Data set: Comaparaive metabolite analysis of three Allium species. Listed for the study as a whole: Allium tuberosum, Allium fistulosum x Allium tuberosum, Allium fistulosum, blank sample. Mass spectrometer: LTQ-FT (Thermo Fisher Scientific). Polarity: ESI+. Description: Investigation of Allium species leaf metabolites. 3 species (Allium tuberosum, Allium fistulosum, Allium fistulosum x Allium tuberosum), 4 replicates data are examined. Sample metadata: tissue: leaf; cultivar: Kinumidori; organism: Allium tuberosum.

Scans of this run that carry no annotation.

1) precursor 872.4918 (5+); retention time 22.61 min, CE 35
511.3162  2, 520.4589  7, 563.1205  3, 568.0494  3, 576.9575  13, 802.0268  17, 830.0285  2, 926.5128  2, 965.9355  8, 999.2136  2, 1039.5227  3, 1068.5643  28, 1069.2089  100, 1070.4639  8, 1106.8545  8, 1152.5854  4, 1448.4724  2

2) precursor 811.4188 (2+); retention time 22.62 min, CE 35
666.0762  23, 667.0606  6, 680.1187  76, 681.0856  11, 722.6616  19, 728.1022  7, 736.3522  100, 737.0607  85, 738.0793  7, 788.1125  23, 789.0407  8, 793.2427  15, 801.4135  5, 802.1295  9, 994.4174  6, 1065.5378  13, 1066.5403  7, 1164.5999  24, 1165.5530  16, 1166.4713  5, 1221.5874  10, 1222.5697  6

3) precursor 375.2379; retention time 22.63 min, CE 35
177.1740  15, 193.0845  13, 213.1660  30, 221.0157  16, 253.0991  11, 267.0234  10, 308.0929  60, 315.2422  9, 319.1489  10, 328.9983  18, 331.1091  33, 332.3777  13, 339.0876  10, 343.1772  30, 346.9875  16, 348.1352  10, 352.2503  31, 357.0444  100, 359.1670  21, 360.1230  9, 366.1764  32, 366.8478  9

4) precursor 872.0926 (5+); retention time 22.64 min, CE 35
520.2944  4, 576.9792  9, 801.9373  15, 830.1937  5, 926.4031  2, 965.7145  6, 1039.4921  4, 1068.9575  100, 1070.6829  3, 1106.6718  6, 1152.6239  3

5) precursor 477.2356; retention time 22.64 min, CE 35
229.2115  9, 252.9471  8, 272.9334  6, 297.1177  6, 312.0262  6, 315.0348  10, 341.1373  10, 387.0851  10, 391.1011  20, 423.2145  6, 430.8173  12, 433.2599  7, 435.1492  6, 440.1799  9, 441.1868  30, 449.2453  7, 456.8633  10, 458.2855  22, 459.1320  100, 460.1062  6, 463.1374  8, 468.1730  17

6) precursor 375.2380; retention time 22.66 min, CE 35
195.1961  15, 213.1483  21, 244.2355  19, 254.7861  13, 268.9851  23, 285.2222  15, 303.2231  15, 308.1045  77, 314.9104  16, 329.2573  15, 331.1409  77, 332.9680  14, 339.2457  22, 343.1369  30, 345.2226  22, 347.1576  46, 352.2204  33, 357.1407  100, 358.1248  20, 359.0529  32, 360.2313  16, 361.3596  32

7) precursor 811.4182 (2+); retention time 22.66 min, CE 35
308.2339  6, 666.0453  27, 679.8107  55, 680.5460  61, 722.4198  13, 723.1741  19, 727.5659  7, 736.3057  100, 736.9246  99, 737.5797  36, 788.1341  39, 789.0133  9, 792.7668  6, 793.5691  18, 801.7134  11, 994.4736  6, 1065.5045  13, 1066.6104  10, 1164.5559  32, 1165.5598  20, 1221.6074  12, 1222.5552  11

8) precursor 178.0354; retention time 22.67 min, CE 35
81.1119  9, 93.1042  4, 107.1005  35, 121.1509  100, 122.1309  19, 135.1809  26, 136.1098  6, 145.0795  3, 146.0680  7, 149.0718  16

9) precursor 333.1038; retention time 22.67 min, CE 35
154.1976  10, 179.1032  12, 180.0963  13, 189.0526  16, 201.1150  9, 208.1659  32, 237.1606  10, 272.9706  13, 275.1803  16, 283.2734  12, 287.2241  27, 289.2805  28, 292.0453  19, 297.2524  17, 305.2066  19, 305.8681  18, 308.0190  35, 311.8566  13, 315.3043  100, 317.2513  33, 318.1779  40, 330.6552  10

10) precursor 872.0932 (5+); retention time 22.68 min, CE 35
506.4243  3, 520.4653  5, 576.9083  9, 801.8506  10, 830.1528  4, 853.2452  3, 965.8200  5, 1039.5455  5, 1068.8164  100, 1069.9418  3, 1070.9031  3, 1106.2236  4, 1106.8416  2, 1152.6458  3

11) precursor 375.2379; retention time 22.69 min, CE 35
177.2129  20, 193.0534  9, 195.1014  12, 213.0606  34, 237.1899  7, 268.9911  6, 271.2919  4, 301.0269  5, 304.9493  6, 308.0562  100, 317.2064  4, 329.0685  9, 331.2251  25, 333.2198  6, 334.0450  15, 339.3450  6, 345.1803  4, 347.0735  13, 357.0916  49, 358.9814  18, 360.0390  4, 366.0688  5

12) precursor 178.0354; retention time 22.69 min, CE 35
81.1104  9, 93.1187  5, 95.0903  29, 107.0942  39, 108.0537  6, 109.1371  7, 121.0839  100, 122.0531  19, 135.1198  28, 146.0590  7, 149.1257  16, 150.1707  5
